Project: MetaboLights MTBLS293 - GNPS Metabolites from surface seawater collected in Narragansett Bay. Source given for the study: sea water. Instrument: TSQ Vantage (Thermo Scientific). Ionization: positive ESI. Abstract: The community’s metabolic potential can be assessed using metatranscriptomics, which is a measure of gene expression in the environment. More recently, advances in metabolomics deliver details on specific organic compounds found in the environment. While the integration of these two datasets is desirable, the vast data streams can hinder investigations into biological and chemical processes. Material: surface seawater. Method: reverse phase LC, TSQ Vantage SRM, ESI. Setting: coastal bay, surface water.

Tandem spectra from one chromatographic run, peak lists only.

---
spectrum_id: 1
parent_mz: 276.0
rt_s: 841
peak_list:
- [204.2, 6.5]
- [216.1, 11.8]
- [228.9, 5.6]
- [230.9, 6.5]
- [234.1, 5.6]
- [234.9, 100.0]
- [246.3, 8.3]
- [250.8, 7.0]
- [259.2, 5.8]
- [276.2, 11.3]

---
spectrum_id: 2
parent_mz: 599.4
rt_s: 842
peak_list:
- [207.6, 100.0]
- [493.7, 97.1]
- [527.7, 34.0]
- [547.2, 52.2]
- [563.0, 44.5]
- [580.3, 70.2]
- [581.6, 37.3]
- [582.6, 70.0]
- [583.4, 32.2]
- [590.5, 73.1]

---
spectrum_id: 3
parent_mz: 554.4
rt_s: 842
peak_list:
- [371.2, 20.5]
- [458.9, 65.0]
- [478.7, 53.2]
- [487.6, 72.2]
- [516.7, 100.0]
- [517.3, 23.0]
- [536.9, 53.3]
- [537.6, 17.9]
- [542.8, 16.1]
- [545.8, 41.2]

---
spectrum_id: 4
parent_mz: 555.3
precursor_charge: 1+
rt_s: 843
peak_list:
- [251.8, 17.7]
- [367.2, 22.0]
- [459.3, 21.4]
- [488.0, 20.7]
- [502.6, 48.6]
- [524.7, 18.0]
- [537.0, 21.1]
- [538.1, 19.6]
- [546.5, 100.0]
- [548.5, 21.8]

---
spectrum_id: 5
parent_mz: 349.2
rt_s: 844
peak_list:
- [151.1, 6.1]
- [241.2, 8.0]
- [268.1, 6.9]
- [285.4, 21.8]
- [303.4, 13.6]
- [307.9, 8.7]
- [313.1, 17.4]
- [319.9, 7.5]
- [331.1, 100.0]
- [332.1, 6.1]

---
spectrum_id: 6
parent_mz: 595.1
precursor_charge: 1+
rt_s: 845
peak_list:
- [287.0, 100.0]
- [291.2, 8.0]
- [309.0, 71.1]
- [329.3, 5.7]
- [453.1, 5.4]
- [489.2, 8.2]
- [549.5, 6.1]
- [558.2, 11.2]
- [577.2, 13.5]
- [577.9, 5.4]

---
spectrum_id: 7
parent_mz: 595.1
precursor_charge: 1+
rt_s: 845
peak_list:
- [287.2, 65.5]
- [288.0, 70.3]
- [308.9, 95.3]
- [310.2, 100.0]
- [319.4, 20.9]
- [367.1, 13.8]
- [437.3, 17.9]
- [577.0, 16.1]
- [578.4, 20.6]
- [579.0, 27.6]

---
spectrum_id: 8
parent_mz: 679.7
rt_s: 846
peak_list:
- [508.4, 29.1]
- [575.3, 67.0]
- [615.0, 55.3]
- [616.3, 31.2]
- [622.1, 35.8]
- [633.1, 96.2]
- [657.1, 30.3]
- [661.0, 41.4]
- [661.5, 100.0]
- [670.6, 45.5]

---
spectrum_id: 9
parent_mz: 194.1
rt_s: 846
peak_list:
- [57.9, 5.3]
- [99.9, 4.4]
- [134.8, 25.0]
- [152.9, 100.0]
- [170.9, 3.9]
- [176.2, 4.2]
- [194.1, 13.7]

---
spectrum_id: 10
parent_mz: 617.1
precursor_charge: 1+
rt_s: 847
peak_list:
- [309.1, 16.1]
- [331.1, 100.0]
- [332.3, 6.8]
- [461.2, 8.6]
- [573.2, 5.2]
- [576.4, 4.1]
- [589.2, 25.3]
- [589.9, 4.0]
- [598.7, 14.0]
- [599.4, 4.6]

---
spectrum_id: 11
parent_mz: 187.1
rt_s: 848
peak_list:
- [87.9, 21.7]
- [96.8, 15.6]
- [114.8, 27.5]
- [124.9, 43.8]
- [142.9, 26.6]
- [145.8, 100.0]
- [169.0, 59.1]
- [170.0, 5.9]
- [175.5, 8.2]
- [187.0, 11.7]

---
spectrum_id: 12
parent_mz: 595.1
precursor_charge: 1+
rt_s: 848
peak_list:
- [208.2, 10.4]
- [287.1, 100.0]
- [288.0, 26.0]
- [288.9, 25.6]
- [292.2, 7.3]
- [293.0, 9.9]
- [309.1, 34.0]
- [310.1, 18.0]
- [311.0, 27.0]
- [329.1, 8.1]

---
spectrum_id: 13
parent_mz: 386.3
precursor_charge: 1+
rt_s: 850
peak_list:
- [173.4, 31.5]
- [199.1, 36.8]
- [251.3, 18.8]
- [263.1, 19.2]
- [279.1, 23.9]
- [297.1, 25.0]
- [315.2, 85.6]
- [333.1, 36.2]
- [351.1, 100.0]
- [368.8, 76.6]

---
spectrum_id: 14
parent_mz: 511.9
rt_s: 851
peak_list:
- [239.1, 7.5]
- [412.1, 7.3]
- [449.9, 6.6]
- [455.8, 8.5]
- [475.9, 29.8]
- [484.0, 24.2]
- [489.2, 7.7]
- [493.9, 100.0]
- [502.7, 11.4]
- [503.3, 10.7]

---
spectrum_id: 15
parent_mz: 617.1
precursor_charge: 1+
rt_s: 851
peak_list:
- [331.2, 55.4]
- [332.1, 100.0]
- [332.9, 22.0]
- [435.3, 16.7]
- [572.9, 22.9]
- [582.4, 21.4]
- [590.3, 22.3]
- [591.0, 15.6]
- [600.4, 37.6]
- [601.1, 34.3]

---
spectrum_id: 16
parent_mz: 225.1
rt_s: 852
peak_list:
- [82.8, 100.0]
- [125.0, 54.7]
- [133.0, 11.9]
- [143.0, 36.7]
- [165.1, 27.2]
- [184.0, 15.1]
- [204.1, 21.9]
- [205.0, 16.1]
- [206.9, 44.7]
- [225.1, 18.7]

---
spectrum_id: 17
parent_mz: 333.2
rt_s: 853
peak_list:
- [186.1, 6.1]
- [199.1, 6.3]
- [213.2, 5.5]
- [275.1, 8.0]
- [279.3, 10.4]
- [287.1, 11.7]
- [289.4, 7.8]
- [297.0, 23.4]
- [315.2, 100.0]
- [333.0, 13.7]

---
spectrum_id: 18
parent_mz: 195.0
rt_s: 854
peak_list:
- [58.0, 3.4]
- [133.1, 4.0]
- [135.1, 15.8]
- [137.9, 6.1]
- [153.9, 100.0]
- [165.9, 3.2]
- [177.1, 10.3]
- [195.2, 5.5]

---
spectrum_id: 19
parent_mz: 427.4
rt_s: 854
peak_list:
- [129.0, 35.5]
- [141.1, 9.3]
- [250.9, 7.6]
- [268.9, 100.0]
- [287.1, 65.3]
- [317.1, 7.2]
- [391.1, 21.2]
- [408.7, 11.7]
- [409.3, 14.4]
- [410.1, 23.3]

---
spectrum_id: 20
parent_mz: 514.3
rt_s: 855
peak_list:
- [215.0, 15.1]
- [347.1, 4.1]
- [391.2, 3.9]
- [479.3, 100.0]
- [495.8, 3.8]
- [496.6, 8.5]
- [497.1, 73.9]
- [505.2, 3.6]

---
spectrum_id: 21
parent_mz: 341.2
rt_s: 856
peak_list:
- [133.1, 40.5]
- [161.0, 62.2]
- [179.1, 32.1]
- [221.1, 29.2]
- [257.3, 24.6]
- [267.2, 52.2]
- [285.1, 100.0]
- [295.3, 35.5]
- [313.1, 34.6]
- [323.3, 93.6]

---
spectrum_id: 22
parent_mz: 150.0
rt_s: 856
peak_list:
- [105.9, 24.2]
- [108.9, 4.2]
- [110.0, 3.2]
- [129.4, 100.0]
- [132.3, 4.0]
- [138.3, 41.4]
- [140.8, 4.2]
- [150.0, 11.8]

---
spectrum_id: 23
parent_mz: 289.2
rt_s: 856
peak_list:
- [145.0, 60.1]
- [228.2, 27.2]
- [243.0, 27.9]
- [246.3, 43.0]
- [247.3, 40.1]
- [248.0, 100.0]
- [253.2, 38.8]
- [271.3, 86.8]
- [280.2, 31.8]
- [289.3, 52.3]

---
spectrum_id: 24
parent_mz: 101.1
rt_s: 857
peak_list:
- [58.9, 21.3]
- [59.8, 100.0]
- [73.0, 4.1]
- [83.0, 13.3]

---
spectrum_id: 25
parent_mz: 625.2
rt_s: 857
peak_list:
- [291.0, 35.1]
- [309.1, 32.4]
- [317.1, 100.0]
- [442.8, 6.6]
- [505.2, 4.5]
- [580.6, 4.1]
- [582.3, 17.7]
- [589.1, 6.1]
- [606.0, 3.8]
- [607.4, 11.4]

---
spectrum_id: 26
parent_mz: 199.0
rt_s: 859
peak_list:
- [68.9, 45.4]
- [80.9, 32.6]
- [82.9, 62.8]
- [93.0, 29.7]
- [94.9, 36.1]
- [97.0, 77.3]
- [107.1, 35.4]
- [121.0, 30.5]
- [158.0, 83.2]
- [199.1, 100.0]

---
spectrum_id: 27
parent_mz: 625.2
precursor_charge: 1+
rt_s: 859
peak_list:
- [309.0, 46.8]
- [310.1, 53.6]
- [317.0, 100.0]
- [318.0, 79.4]
- [364.3, 32.2]
- [461.0, 23.2]
- [479.1, 23.1]
- [608.0, 24.0]
- [608.7, 18.6]
- [613.8, 46.1]

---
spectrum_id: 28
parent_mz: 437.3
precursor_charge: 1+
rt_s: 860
peak_list:
- [149.2, 3.5]
- [149.9, 3.2]
- [340.9, 3.5]
- [383.4, 3.2]
- [390.9, 16.8]
- [392.0, 100.0]
- [395.9, 5.1]
- [419.0, 15.7]
- [419.9, 9.4]

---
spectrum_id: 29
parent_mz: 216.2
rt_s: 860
peak_list:
- [154.0, 14.0]
- [170.0, 21.8]
- [171.2, 34.1]
- [175.0, 46.6]
- [195.3, 16.8]
- [198.0, 100.0]
- [199.1, 34.5]
- [204.8, 5.9]
- [209.9, 6.8]
- [215.9, 44.1]

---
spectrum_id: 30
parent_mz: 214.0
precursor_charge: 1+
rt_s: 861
peak_list:
- [88.1, 19.2]
- [144.8, 28.7]
- [158.1, 15.5]
- [167.9, 21.5]
- [169.4, 17.8]
- [172.9, 100.0]
- [182.2, 17.1]
- [195.0, 44.7]
- [196.3, 34.4]
- [214.1, 39.6]
